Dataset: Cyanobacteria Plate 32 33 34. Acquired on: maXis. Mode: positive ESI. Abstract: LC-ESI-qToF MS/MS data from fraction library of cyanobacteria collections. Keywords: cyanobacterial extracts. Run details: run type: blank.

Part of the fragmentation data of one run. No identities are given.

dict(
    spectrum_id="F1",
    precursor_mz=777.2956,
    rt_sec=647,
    data=[(117.091, 593), (161.117, 441), (173.119, 390), (175.133, 387), (389.252, 409), (447.295, 511), (491.320, 467), (549.363, 523), (563.377, 419), (593.389, 447), (607.405, 533), (621.416, 569), (651.428, 445), (665.446, 615), (679.458, 426), (709.468, 558), (723.488, 498), (777.296, 1000)]
)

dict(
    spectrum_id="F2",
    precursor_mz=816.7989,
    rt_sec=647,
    data=[(117.091, 248), (175.132, 272), (563.375, 228), (607.402, 192), (621.412, 193), (651.430, 226), (665.441, 214), (679.456, 185), (709.472, 315), (723.484, 328), (767.513, 211), (813.818, 233), (814.074, 208), (814.327, 272), (814.577, 217), (814.806, 416), (815.058, 579), (816.799, 1000)]
)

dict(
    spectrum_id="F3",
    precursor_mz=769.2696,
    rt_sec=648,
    data=[(115.076, 330), (117.093, 473), (173.117, 409), (175.133, 419), (447.290, 362), (505.332, 501), (549.361, 382), (563.375, 483), (607.404, 542), (621.416, 438), (665.444, 536), (679.461, 331), (709.468, 370), (723.485, 494), (762.515, 359), (767.278, 478), (767.524, 966), (769.274, 1000)]
)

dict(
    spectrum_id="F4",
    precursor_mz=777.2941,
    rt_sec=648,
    data=[(115.075, 498), (117.091, 850), (389.253, 561), (447.290, 598), (505.333, 689), (549.360, 912), (563.377, 523), (607.402, 970), (621.416, 590), (651.428, 505), (665.444, 707), (679.459, 518), (709.470, 512), (723.485, 775), (767.512, 559), (772.786, 542), (774.283, 521), (777.295, 1000)]
)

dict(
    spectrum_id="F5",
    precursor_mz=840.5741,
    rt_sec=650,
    data=[(115.076, 233), (117.091, 299), (161.117, 261), (175.133, 244), (491.320, 283), (549.360, 359), (607.400, 269), (651.429, 281), (665.447, 298), (695.455, 197), (709.473, 234), (710.478, 238), (723.486, 267), (753.494, 219), (767.512, 265), (811.542, 214), (825.554, 223), (840.574, 1000)]
)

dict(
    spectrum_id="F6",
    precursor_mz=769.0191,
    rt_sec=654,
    data=[(161.117, 177), (447.295, 153), (491.319, 167), (505.335, 197), (549.361, 216), (563.379, 194), (607.403, 211), (621.417, 154), (665.446, 340), (709.471, 160), (723.487, 251), (763.273, 137), (765.260, 150), (766.290, 273), (766.537, 176), (766.796, 172), (767.273, 267), (769.019, 1000)]
)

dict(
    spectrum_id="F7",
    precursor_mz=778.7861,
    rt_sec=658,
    data=[(115.076, 403), (117.093, 496), (175.133, 496), (389.254, 435), (447.292, 579), (504.326, 449), (505.333, 562), (549.361, 423), (563.374, 422), (607.405, 628), (621.420, 456), (665.447, 481), (709.472, 601), (723.483, 579), (767.512, 431), (776.527, 407), (777.043, 569), (778.786, 1000)]
)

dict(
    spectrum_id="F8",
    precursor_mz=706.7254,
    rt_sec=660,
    data=[(115.079, 343), (117.092, 626), (157.104, 346), (175.132, 515), (219.159, 353), (233.176, 472), (295.201, 358), (389.254, 314), (433.276, 385), (447.291, 463), (491.321, 410), (505.335, 637), (548.350, 366), (563.375, 701), (621.417, 611), (665.443, 637), (679.458, 393), (706.728, 1000)]
)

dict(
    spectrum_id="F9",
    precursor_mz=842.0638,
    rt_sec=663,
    data=[(117.092, 195), (175.134, 202), (549.357, 138), (607.399, 151), (651.432, 146), (665.445, 192), (709.469, 153), (767.511, 172), (781.525, 129), (805.285, 139), (825.552, 143), (839.081, 150), (839.329, 329), (839.589, 336), (839.832, 254), (840.091, 181), (840.324, 309), (842.065, 1000)]
)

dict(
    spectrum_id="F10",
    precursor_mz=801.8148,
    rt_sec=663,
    data=[(117.092, 799), (161.117, 483), (175.134, 555), (447.294, 495), (491.316, 512), (505.331, 598), (549.362, 814), (593.387, 613), (607.403, 1000), (621.415, 552), (651.428, 611), (665.442, 957), (666.447, 444), (679.460, 546), (709.472, 603), (723.484, 573), (767.511, 449), (799.794, 730)]
)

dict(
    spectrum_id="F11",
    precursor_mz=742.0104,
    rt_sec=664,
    data=[(117.091, 382), (175.133, 508), (389.250, 529), (447.291, 561), (491.319, 385), (505.332, 645), (549.360, 617), (563.375, 522), (607.404, 588), (621.417, 513), (651.427, 439), (665.445, 622), (679.458, 436), (723.483, 591), (737.504, 433), (737.993, 333), (739.494, 378), (742.009, 1000)]
)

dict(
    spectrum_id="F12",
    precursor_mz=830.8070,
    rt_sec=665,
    data=[(117.091, 224), (219.160, 150), (491.320, 156), (535.341, 186), (593.389, 154), (607.398, 240), (651.428, 193), (665.441, 168), (709.470, 187), (723.480, 173), (781.522, 159), (825.553, 166), (827.562, 153), (828.071, 146), (828.325, 236), (828.580, 215), (829.078, 157), (830.808, 1000)]
)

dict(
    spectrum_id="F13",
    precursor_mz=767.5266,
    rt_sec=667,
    data=[(117.092, 272), (389.249, 199), (447.296, 211), (453.296, 235), (504.327, 224), (505.336, 284), (549.360, 287), (563.377, 324), (607.404, 396), (608.403, 257), (621.419, 277), (665.443, 404), (679.456, 196), (723.485, 344), (763.273, 219), (765.259, 286), (765.508, 218), (767.528, 1000)]
)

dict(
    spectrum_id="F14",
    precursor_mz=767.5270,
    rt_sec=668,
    data=[(117.091, 246), (175.132, 297), (447.293, 411), (491.317, 251), (505.332, 304), (549.360, 468), (563.377, 353), (607.401, 350), (621.416, 383), (651.429, 217), (665.441, 423), (666.449, 231), (679.461, 406), (709.470, 244), (723.484, 340), (763.274, 265), (763.516, 215), (767.526, 1000)]
)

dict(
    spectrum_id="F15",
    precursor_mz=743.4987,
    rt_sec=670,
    data=[(117.090, 108), (175.133, 133), (447.292, 167), (504.322, 101), (505.334, 148), (549.357, 169), (563.374, 190), (607.400, 167), (621.415, 143), (622.421, 97), (651.424, 106), (665.440, 179), (679.457, 133), (723.484, 165), (737.503, 137), (740.770, 106), (741.755, 214), (743.500, 1000)]
)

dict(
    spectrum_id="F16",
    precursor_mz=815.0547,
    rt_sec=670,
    data=[(173.115, 527), (175.133, 595), (219.159, 593), (375.235, 417), (389.260, 383), (439.285, 379), (535.341, 608), (549.354, 383), (593.388, 404), (607.401, 481), (651.431, 400), (665.437, 530), (679.451, 426), (709.470, 536), (769.256, 385), (811.300, 436), (813.044, 464), (815.058, 1000)]
)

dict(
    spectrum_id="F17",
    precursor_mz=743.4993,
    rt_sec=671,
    data=[(115.075, 103), (175.134, 93), (389.249, 114), (447.292, 132), (482.307, 91), (491.315, 137), (505.334, 130), (549.357, 139), (563.377, 172), (607.403, 157), (621.417, 172), (651.427, 99), (665.444, 155), (679.459, 128), (723.482, 117), (737.501, 138), (741.758, 218), (743.498, 1000)]
)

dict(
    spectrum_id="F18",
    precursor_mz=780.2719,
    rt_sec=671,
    data=[(175.131, 206), (389.253, 201), (491.319, 191), (505.334, 208), (563.374, 196), (607.401, 304), (621.414, 199), (651.430, 187), (665.440, 265), (679.457, 290), (723.483, 345), (738.497, 184), (767.512, 207), (777.542, 190), (777.785, 202), (778.280, 415), (778.532, 867), (780.272, 1000)]
)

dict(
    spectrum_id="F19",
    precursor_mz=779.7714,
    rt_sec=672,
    data=[(117.091, 211), (173.118, 104), (233.177, 106), (505.335, 92), (533.348, 85), (549.362, 100), (563.373, 150), (607.402, 136), (621.415, 83), (651.427, 86), (665.444, 129), (709.468, 108), (723.482, 114), (774.028, 94), (774.526, 107), (777.296, 109), (777.542, 133), (779.770, 1000)]
)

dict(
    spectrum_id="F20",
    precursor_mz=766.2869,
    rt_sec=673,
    data=[(161.118, 490), (175.134, 538), (433.273, 560), (447.292, 542), (491.319, 679), (505.335, 946), (549.363, 627), (563.373, 795), (593.388, 696), (607.401, 1000), (621.416, 850), (651.425, 645), (665.443, 833), (709.468, 825), (723.484, 837), (737.499, 469), (763.271, 476), (766.286, 827)]
)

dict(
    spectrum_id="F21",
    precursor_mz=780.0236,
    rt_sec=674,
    data=[(173.117, 105), (175.133, 134), (373.239, 108), (505.336, 179), (549.362, 123), (563.380, 132), (607.404, 116), (621.414, 135), (651.434, 114), (665.445, 169), (709.466, 131), (723.478, 127), (737.504, 108), (767.514, 114), (776.535, 130), (777.545, 166), (778.284, 374), (780.026, 1000)]
)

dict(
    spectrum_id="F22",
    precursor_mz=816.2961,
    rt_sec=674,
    data=[(117.091, 265), (143.107, 194), (157.101, 189), (161.117, 216), (172.109, 229), (173.118, 380), (233.176, 280), (433.272, 274), (549.365, 280), (607.404, 244), (651.432, 312), (709.470, 253), (723.480, 247), (781.524, 213), (810.810, 227), (813.558, 231), (813.820, 196), (816.298, 1000)]
)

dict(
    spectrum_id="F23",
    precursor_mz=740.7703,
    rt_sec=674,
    data=[(117.092, 486), (175.132, 711), (389.251, 509), (433.278, 455), (447.292, 791), (491.320, 457), (505.333, 717), (549.361, 813), (563.376, 798), (607.404, 1000), (621.419, 559), (651.429, 486), (665.445, 899), (666.446, 568), (679.460, 763), (723.487, 744), (737.507, 741), (738.500, 457)]
)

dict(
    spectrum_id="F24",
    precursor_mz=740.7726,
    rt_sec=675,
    data=[(117.093, 565), (175.132, 498), (186.123, 515), (313.198, 467), (389.254, 491), (447.293, 693), (505.338, 499), (549.362, 837), (563.379, 724), (607.407, 750), (621.417, 757), (665.443, 675), (679.456, 471), (723.489, 685), (737.497, 1000), (737.757, 632), (738.007, 690), (738.507, 482)]
)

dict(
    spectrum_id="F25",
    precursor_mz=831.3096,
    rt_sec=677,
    data=[(175.134, 237), (549.365, 196), (593.387, 170), (607.404, 147), (608.411, 155), (621.421, 161), (626.408, 158), (651.431, 157), (709.474, 230), (767.511, 253), (781.532, 173), (825.556, 147), (828.327, 138), (828.578, 207), (828.827, 177), (829.320, 353), (829.573, 376), (831.313, 1000)]
)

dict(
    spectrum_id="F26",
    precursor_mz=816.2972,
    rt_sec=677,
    data=[(115.075, 202), (117.092, 190), (161.116, 195), (175.133, 293), (389.251, 171), (433.277, 207), (505.332, 177), (549.360, 177), (563.382, 182), (593.394, 188), (607.402, 308), (621.418, 177), (665.446, 243), (679.459, 177), (709.463, 218), (767.519, 188), (814.051, 174), (816.298, 1000)]
)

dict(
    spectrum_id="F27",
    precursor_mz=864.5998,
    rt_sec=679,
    data=[(115.076, 674), (117.093, 534), (157.103, 566), (161.119, 556), (491.322, 526), (535.347, 552), (584.383, 671), (593.385, 641), (606.383, 684), (607.406, 543), (651.428, 723), (665.448, 1000), (695.450, 753), (723.485, 590), (753.495, 686), (767.511, 605), (811.526, 577), (864.587, 929)]
)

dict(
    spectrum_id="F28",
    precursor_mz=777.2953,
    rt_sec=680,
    data=[(173.117, 577), (175.134, 771), (233.176, 650), (447.292, 695), (505.334, 880), (549.363, 771), (563.375, 588), (593.386, 640), (607.404, 875), (621.425, 755), (651.427, 605), (665.441, 689), (679.460, 766), (695.450, 599), (737.504, 766), (767.513, 607), (774.538, 566), (777.293, 1000)]
)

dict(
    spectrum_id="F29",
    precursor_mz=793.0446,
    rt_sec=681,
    data=[(117.090, 463), (175.133, 644), (389.251, 453), (505.339, 413), (549.358, 488), (563.377, 402), (607.401, 429), (621.417, 476), (651.432, 460), (665.439, 596), (723.486, 548), (779.520, 396), (790.537, 520), (790.785, 958), (791.031, 907), (791.282, 484), (791.540, 569), (793.044, 1000)]
)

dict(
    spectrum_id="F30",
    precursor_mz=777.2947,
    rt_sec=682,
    data=[(115.077, 479), (161.116, 497), (201.130, 467), (447.293, 470), (491.320, 490), (505.337, 470), (549.359, 653), (563.377, 575), (593.391, 596), (607.403, 786), (621.416, 706), (651.425, 809), (665.445, 610), (695.451, 500), (709.472, 671), (723.486, 1000), (767.511, 782), (777.294, 585)]
)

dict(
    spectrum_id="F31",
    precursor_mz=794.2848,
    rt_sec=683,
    data=[(173.117, 177), (433.278, 179), (549.360, 203), (607.404, 238), (621.419, 185), (665.444, 255), (666.451, 163), (709.469, 172), (723.482, 214), (754.500, 175), (779.772, 158), (780.035, 152), (781.527, 207), (790.786, 202), (791.035, 180), (791.806, 240), (792.057, 174), (794.284, 1000)]
)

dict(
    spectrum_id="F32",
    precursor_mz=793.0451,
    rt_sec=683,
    data=[(175.131, 417), (233.176, 403), (331.208, 363), (549.360, 468), (607.403, 480), (651.424, 500), (665.442, 523), (679.460, 559), (723.488, 610), (779.520, 434), (780.026, 393), (781.523, 372), (790.539, 510), (790.782, 607), (791.035, 437), (791.285, 379), (791.544, 438), (793.048, 1000)]
)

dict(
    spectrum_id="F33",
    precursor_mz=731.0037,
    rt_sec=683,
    data=[(115.075, 583), (175.133, 493), (389.250, 569), (447.295, 446), (491.319, 535), (505.334, 908), (549.361, 535), (563.375, 901), (607.406, 562), (621.423, 861), (665.441, 490), (679.458, 1000), (680.467, 505), (727.884, 483), (728.735, 689), (728.992, 792), (729.240, 493), (731.009, 857)]
)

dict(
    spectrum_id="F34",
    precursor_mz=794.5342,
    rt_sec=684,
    data=[(161.119, 172), (219.158, 160), (491.316, 144), (505.338, 199), (549.359, 136), (563.377, 177), (607.403, 213), (665.443, 179), (709.476, 159), (723.486, 190), (767.511, 146), (779.766, 174), (780.028, 176), (780.274, 157), (791.032, 171), (791.283, 188), (792.794, 240), (794.537, 1000)]
)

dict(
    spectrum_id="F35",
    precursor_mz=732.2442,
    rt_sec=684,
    data=[(117.092, 154), (175.133, 182), (208.137, 106), (233.173, 112), (447.294, 111), (460.298, 118), (491.317, 159), (505.337, 137), (546.352, 138), (549.361, 182), (563.376, 254), (607.406, 180), (608.402, 163), (621.415, 184), (665.448, 143), (679.461, 200), (723.486, 214), (732.244, 1000)]
)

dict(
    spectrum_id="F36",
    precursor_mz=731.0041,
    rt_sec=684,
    data=[(117.091, 495), (175.134, 389), (433.277, 375), (447.297, 410), (489.318, 373), (505.333, 989), (506.337, 394), (518.849, 366), (549.360, 679), (563.377, 579), (564.380, 364), (607.402, 441), (621.416, 751), (665.445, 544), (679.462, 433), (723.481, 448), (728.739, 646), (731.007, 1000)]
)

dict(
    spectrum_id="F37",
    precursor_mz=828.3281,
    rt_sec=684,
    data=[(115.075, 604), (117.091, 525), (173.117, 556), (447.293, 528), (491.318, 610), (535.343, 610), (593.387, 712), (607.404, 690), (665.446, 897), (709.466, 972), (723.488, 644), (767.514, 591), (781.527, 521), (811.530, 696), (825.555, 863), (826.056, 496), (826.556, 562), (828.331, 1000)]
)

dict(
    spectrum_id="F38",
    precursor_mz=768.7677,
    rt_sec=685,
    data=[(115.077, 75), (175.133, 75), (433.277, 90), (447.292, 103), (491.320, 93), (505.335, 94), (549.360, 95), (563.377, 138), (607.403, 195), (621.419, 94), (651.430, 80), (665.446, 148), (679.461, 99), (723.487, 104), (724.493, 76), (766.286, 98), (766.538, 124), (768.769, 1000)]
)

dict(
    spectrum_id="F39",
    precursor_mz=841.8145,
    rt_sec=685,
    data=[(233.174, 106), (477.310, 104), (505.340, 126), (549.359, 120), (563.375, 104), (593.387, 110), (665.443, 167), (709.466, 160), (723.482, 107), (753.497, 106), (781.528, 102), (805.036, 163), (805.289, 177), (839.338, 258), (839.582, 171), (839.838, 127), (840.090, 113), (841.816, 1000)]
)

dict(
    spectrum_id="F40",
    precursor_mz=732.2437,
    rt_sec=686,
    data=[(175.134, 107), (433.278, 120), (447.289, 169), (505.336, 247), (511.334, 120), (517.336, 112), (547.356, 164), (563.370, 212), (564.379, 110), (607.401, 243), (621.412, 165), (651.429, 110), (665.441, 285), (679.461, 197), (723.484, 259), (724.493, 141), (728.995, 167), (732.244, 1000)]
)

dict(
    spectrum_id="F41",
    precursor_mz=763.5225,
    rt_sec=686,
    data=[(115.075, 641), (117.092, 496), (173.117, 558), (175.132, 845), (389.255, 475), (433.279, 484), (447.296, 651), (491.319, 784), (505.336, 831), (549.362, 674), (563.376, 1000), (607.400, 911), (621.418, 793), (651.428, 435), (665.444, 608), (679.460, 484), (709.472, 613), (723.488, 563)]
)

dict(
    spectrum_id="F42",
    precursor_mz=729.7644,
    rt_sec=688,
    data=[(117.090, 574), (157.104, 418), (173.115, 435), (175.133, 444), (389.249, 610), (447.292, 591), (491.322, 450), (505.335, 469), (549.362, 605), (563.378, 1000), (607.399, 952), (621.419, 621), (665.442, 553), (666.448, 607), (723.488, 934), (727.009, 576), (727.489, 610), (728.090, 382)]
)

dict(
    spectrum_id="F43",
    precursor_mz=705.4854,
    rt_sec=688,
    data=[(117.090, 521), (175.132, 500), (375.233, 464), (389.250, 1000), (447.292, 420), (491.318, 437), (505.338, 481), (550.359, 404), (563.378, 571), (607.405, 548), (621.417, 902), (665.444, 435), (679.462, 370), (680.465, 372), (701.729, 456), (703.222, 477), (703.711, 389), (705.495, 370)]
)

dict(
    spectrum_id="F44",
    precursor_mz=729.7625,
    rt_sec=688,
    data=[(117.091, 593), (233.175, 599), (389.250, 712), (431.278, 581), (433.273, 626), (447.292, 864), (505.336, 832), (506.347, 542), (549.360, 663), (563.377, 703), (607.402, 614), (621.417, 917), (665.443, 1000), (679.458, 945), (723.484, 650), (727.017, 595), (727.883, 848), (728.081, 610)]
)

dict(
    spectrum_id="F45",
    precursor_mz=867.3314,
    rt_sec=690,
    data=[(115.075, 159), (117.092, 205), (533.255, 163), (549.361, 148), (592.269, 206), (593.276, 569), (607.405, 150), (651.433, 183), (665.445, 136), (695.462, 138), (709.470, 143), (767.509, 139), (831.064, 136), (864.612, 267), (864.850, 154), (865.108, 192), (865.356, 190), (867.334, 1000)]
)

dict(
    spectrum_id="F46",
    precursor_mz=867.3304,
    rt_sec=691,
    data=[(161.119, 151), (549.357, 174), (592.266, 340), (593.276, 697), (607.400, 289), (651.430, 288), (665.440, 267), (709.469, 225), (723.489, 150), (767.514, 170), (825.550, 187), (830.559, 159), (830.809, 305), (864.605, 219), (864.854, 196), (865.110, 155), (865.360, 173), (867.334, 1000)]
)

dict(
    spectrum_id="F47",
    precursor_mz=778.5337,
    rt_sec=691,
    data=[(115.076, 371), (175.133, 653), (491.320, 666), (505.335, 473), (549.359, 447), (563.382, 610), (607.404, 381), (608.411, 367), (621.415, 441), (651.429, 472), (679.457, 711), (721.482, 357), (723.484, 494), (737.497, 370), (758.014, 412), (767.511, 592), (776.267, 370), (778.537, 1000)]
)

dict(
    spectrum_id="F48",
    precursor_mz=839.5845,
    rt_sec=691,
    data=[(117.093, 973), (157.102, 557), (447.291, 543), (491.322, 598), (535.343, 523), (549.360, 842), (593.388, 638), (621.416, 691), (651.430, 875), (665.450, 626), (709.468, 865), (723.488, 588), (794.522, 780), (805.289, 677), (811.533, 527), (825.556, 580), (837.069, 569), (839.576, 1000)]
)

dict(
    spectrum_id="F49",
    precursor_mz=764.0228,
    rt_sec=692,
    data=[(115.076, 458), (117.091, 648), (175.133, 422), (389.250, 471), (433.274, 459), (447.292, 615), (491.317, 462), (505.330, 531), (549.360, 749), (563.378, 755), (593.384, 421), (607.400, 925), (621.420, 514), (651.434, 486), (665.444, 1000), (679.457, 649), (709.468, 483), (723.484, 713)]
)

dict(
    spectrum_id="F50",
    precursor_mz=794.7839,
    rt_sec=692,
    data=[(117.092, 139), (233.175, 162), (389.253, 131), (491.321, 157), (549.363, 152), (563.375, 140), (607.403, 215), (665.444, 292), (709.469, 253), (723.486, 184), (767.515, 148), (788.535, 156), (791.019, 151), (791.801, 180), (792.305, 165), (792.796, 271), (793.042, 534), (794.787, 1000)]
)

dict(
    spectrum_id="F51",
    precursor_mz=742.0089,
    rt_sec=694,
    data=[(115.076, 385), (117.091, 437), (447.296, 600), (491.318, 435), (505.333, 858), (518.345, 369), (549.360, 450), (563.375, 689), (607.406, 640), (621.417, 539), (622.420, 503), (665.442, 438), (709.467, 513), (738.495, 372), (739.490, 403), (739.752, 386), (740.247, 441), (742.009, 1000)]
)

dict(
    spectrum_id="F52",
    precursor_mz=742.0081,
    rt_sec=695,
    data=[(117.091, 519), (175.133, 472), (447.293, 654), (505.335, 560), (549.360, 448), (563.375, 751), (607.402, 921), (621.419, 697), (651.425, 447), (665.442, 530), (679.457, 618), (680.458, 587), (709.467, 623), (737.503, 639), (738.000, 528), (739.990, 661), (740.495, 439), (742.013, 1000)]
)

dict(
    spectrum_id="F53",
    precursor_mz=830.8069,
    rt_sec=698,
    data=[(117.092, 89), (549.363, 123), (562.370, 83), (593.382, 81), (607.404, 84), (651.427, 131), (665.442, 149), (709.465, 148), (723.484, 123), (781.529, 99), (825.558, 105), (827.569, 89), (828.081, 80), (828.326, 159), (828.576, 181), (828.836, 90), (829.080, 94), (830.808, 1000)]
)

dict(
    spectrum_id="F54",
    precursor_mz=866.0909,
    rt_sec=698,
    data=[(103.075, 129), (143.106, 128), (173.115, 148), (563.372, 160), (584.386, 129), (613.905, 154), (651.430, 229), (665.443, 209), (695.460, 166), (709.468, 137), (710.476, 116), (723.489, 171), (753.501, 171), (767.516, 225), (781.518, 118), (830.809, 138), (864.337, 119), (866.093, 1000)]
)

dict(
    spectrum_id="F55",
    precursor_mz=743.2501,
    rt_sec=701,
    data=[(117.092, 185), (173.118, 171), (331.213, 116), (389.251, 181), (447.298, 139), (491.323, 128), (505.338, 131), (511.335, 118), (511.836, 120), (549.356, 193), (569.373, 139), (593.383, 190), (607.400, 203), (621.418, 150), (665.443, 169), (679.461, 174), (723.488, 152), (743.250, 1000)]
)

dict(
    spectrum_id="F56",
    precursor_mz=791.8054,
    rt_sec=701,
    data=[(433.278, 575), (491.319, 670), (505.335, 622), (549.360, 608), (563.379, 466), (607.402, 1000), (621.419, 666), (665.447, 765), (679.463, 485), (709.471, 669), (723.485, 857), (724.485, 477), (767.515, 628), (781.527, 561), (789.286, 703), (789.545, 538), (789.793, 495), (791.806, 713)]
)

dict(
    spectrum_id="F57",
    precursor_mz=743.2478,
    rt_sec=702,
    data=[(173.116, 104), (215.144, 138), (433.279, 128), (447.292, 163), (504.332, 103), (505.334, 107), (549.360, 161), (563.375, 294), (607.404, 255), (651.425, 126), (665.441, 154), (679.459, 105), (724.487, 180), (728.992, 147), (737.509, 166), (739.997, 137), (741.018, 112), (743.252, 1000)]
)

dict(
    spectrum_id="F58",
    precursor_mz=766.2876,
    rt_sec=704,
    data=[(117.090, 531), (175.132, 445), (389.250, 485), (447.291, 653), (491.321, 429), (505.333, 714), (549.360, 776), (563.374, 547), (607.403, 918), (621.417, 522), (665.442, 1000), (679.457, 577), (709.473, 556), (723.487, 666), (737.501, 498), (763.270, 472), (763.525, 434), (766.289, 612)]
)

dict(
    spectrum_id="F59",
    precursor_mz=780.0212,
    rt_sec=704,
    data=[(117.090, 155), (175.130, 175), (389.251, 124), (447.292, 173), (503.327, 122), (505.336, 276), (549.364, 184), (562.364, 115), (563.377, 200), (593.387, 112), (607.402, 204), (651.430, 115), (665.442, 130), (709.469, 185), (723.479, 141), (777.291, 114), (778.287, 130), (780.026, 1000)]
)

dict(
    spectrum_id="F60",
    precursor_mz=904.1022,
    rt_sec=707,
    data=[(591.258, 415), (592.261, 401), (622.280, 172), (623.285, 564), (624.289, 160), (723.479, 156), (867.581, 228), (867.834, 169), (869.568, 137), (900.295, 217), (900.614, 284), (900.867, 148), (900.943, 228), (901.276, 156), (901.584, 1000), (901.751, 136), (902.586, 879), (904.109, 217)]
)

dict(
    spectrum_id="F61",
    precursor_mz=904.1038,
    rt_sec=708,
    data=[(117.091, 194), (563.260, 145), (591.259, 483), (592.260, 220), (593.386, 143), (623.284, 542), (624.288, 218), (867.324, 205), (868.336, 205), (900.279, 266), (900.365, 142), (900.617, 303), (900.946, 269), (901.287, 177), (901.581, 1000), (901.875, 143), (902.587, 948), (904.107, 391)]
)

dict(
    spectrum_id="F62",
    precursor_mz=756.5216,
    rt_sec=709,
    data=[(175.135, 260), (313.200, 268), (389.253, 318), (505.335, 357), (549.363, 383), (563.376, 432), (607.402, 312), (621.419, 426), (651.430, 255), (665.445, 547), (679.461, 266), (723.490, 357), (754.010, 479), (754.255, 590), (754.515, 370), (754.756, 447), (755.012, 444), (756.520, 1000)]
)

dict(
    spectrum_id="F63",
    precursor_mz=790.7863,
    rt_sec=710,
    data=[(117.092, 856), (175.133, 586), (447.292, 562), (491.322, 618), (549.362, 846), (563.379, 482), (593.387, 586), (607.403, 711), (608.405, 472), (621.417, 540), (651.432, 677), (665.446, 1000), (679.461, 519), (709.468, 726), (723.490, 676), (767.510, 643), (781.527, 746), (790.786, 832)]
)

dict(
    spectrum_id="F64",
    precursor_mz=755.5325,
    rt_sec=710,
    data=[(117.091, 491), (175.132, 452), (219.158, 461), (389.248, 479), (447.292, 480), (491.319, 417), (505.336, 656), (549.362, 712), (563.376, 921), (607.402, 776), (621.423, 651), (655.439, 431), (665.442, 731), (679.458, 586), (723.487, 796), (753.269, 453), (754.008, 1000), (755.525, 417)]
)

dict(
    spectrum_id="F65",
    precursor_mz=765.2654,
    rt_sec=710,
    data=[(175.134, 613), (389.252, 401), (447.292, 633), (491.326, 479), (505.334, 621), (549.361, 664), (563.379, 568), (593.388, 378), (607.407, 1000), (608.405, 392), (620.412, 370), (621.416, 690), (651.430, 484), (665.442, 847), (679.461, 618), (709.472, 479), (723.487, 752), (765.263, 651)]
)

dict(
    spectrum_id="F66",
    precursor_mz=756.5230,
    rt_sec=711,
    data=[(117.092, 359), (173.119, 337), (175.133, 433), (447.292, 332), (505.335, 456), (563.379, 485), (607.405, 513), (621.422, 330), (665.449, 413), (679.457, 501), (723.492, 344), (738.506, 310), (743.503, 312), (754.010, 307), (754.260, 450), (754.513, 355), (754.764, 412), (756.526, 1000)]
)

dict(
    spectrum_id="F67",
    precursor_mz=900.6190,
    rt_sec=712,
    data=[(97.067, 178), (115.078, 179), (117.091, 346), (133.084, 179), (147.103, 264), (157.119, 164), (447.295, 180), (563.269, 201), (591.265, 1000), (592.266, 334), (622.286, 262), (623.287, 672), (753.503, 168), (856.554, 229), (870.560, 172), (898.635, 170), (898.966, 229), (900.612, 531)]
)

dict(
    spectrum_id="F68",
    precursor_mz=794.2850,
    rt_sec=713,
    data=[(491.321, 80), (505.337, 87), (549.362, 79), (563.377, 97), (593.388, 95), (607.406, 146), (621.417, 88), (665.445, 119), (709.473, 74), (723.486, 87), (781.529, 96), (782.532, 73), (790.777, 78), (791.040, 105), (791.810, 166), (792.055, 128), (792.310, 81), (794.285, 1000)]
)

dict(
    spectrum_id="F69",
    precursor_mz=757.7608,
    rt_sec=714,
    data=[(175.134, 196), (233.174, 131), (491.324, 160), (505.337, 222), (549.363, 187), (607.402, 221), (621.419, 177), (665.446, 167), (679.461, 162), (709.472, 146), (723.483, 169), (737.501, 154), (743.243, 173), (754.264, 241), (754.512, 123), (754.758, 157), (755.534, 149), (757.763, 1000)]
)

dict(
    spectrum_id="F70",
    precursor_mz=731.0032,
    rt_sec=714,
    data=[(117.091, 350), (175.133, 318), (389.251, 270), (447.294, 383), (505.336, 389), (549.362, 309), (563.378, 454), (607.404, 412), (621.418, 411), (651.432, 258), (665.448, 337), (679.458, 359), (726.507, 350), (726.752, 478), (727.886, 252), (728.741, 337), (728.988, 315), (731.002, 1000)]
)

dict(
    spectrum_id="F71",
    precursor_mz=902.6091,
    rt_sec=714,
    data=[(115.074, 295), (161.116, 233), (433.280, 200), (447.295, 188), (563.374, 307), (591.261, 1000), (592.263, 543), (622.274, 373), (623.284, 801), (624.293, 356), (625.295, 204), (768.512, 180), (870.558, 220), (898.630, 274), (899.623, 207), (900.280, 290), (900.613, 659), (900.954, 393)]
)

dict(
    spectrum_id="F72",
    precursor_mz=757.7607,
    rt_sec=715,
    data=[(117.091, 138), (175.132, 146), (186.123, 118), (447.291, 130), (489.319, 105), (491.318, 104), (505.339, 135), (549.365, 167), (563.373, 129), (607.402, 124), (621.424, 133), (665.444, 179), (679.458, 107), (723.484, 195), (737.501, 157), (754.010, 113), (754.508, 157), (757.763, 1000)]
)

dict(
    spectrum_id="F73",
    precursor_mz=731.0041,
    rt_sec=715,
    data=[(313.201, 331), (389.251, 482), (447.290, 494), (505.334, 530), (563.377, 402), (607.406, 553), (621.415, 707), (665.446, 346), (679.457, 399), (723.487, 642), (726.742, 370), (727.249, 352), (727.680, 459), (727.745, 374), (728.489, 322), (728.742, 495), (728.991, 336), (731.006, 1000)]
)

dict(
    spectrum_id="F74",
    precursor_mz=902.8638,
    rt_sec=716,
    data=[(117.091, 207), (147.099, 178), (175.134, 207), (549.359, 219), (563.276, 221), (563.374, 232), (591.261, 757), (592.264, 478), (622.280, 429), (623.284, 1000), (623.363, 195), (624.289, 400), (754.500, 196), (870.566, 188), (898.623, 219), (900.623, 592), (900.944, 286), (901.136, 223)]
)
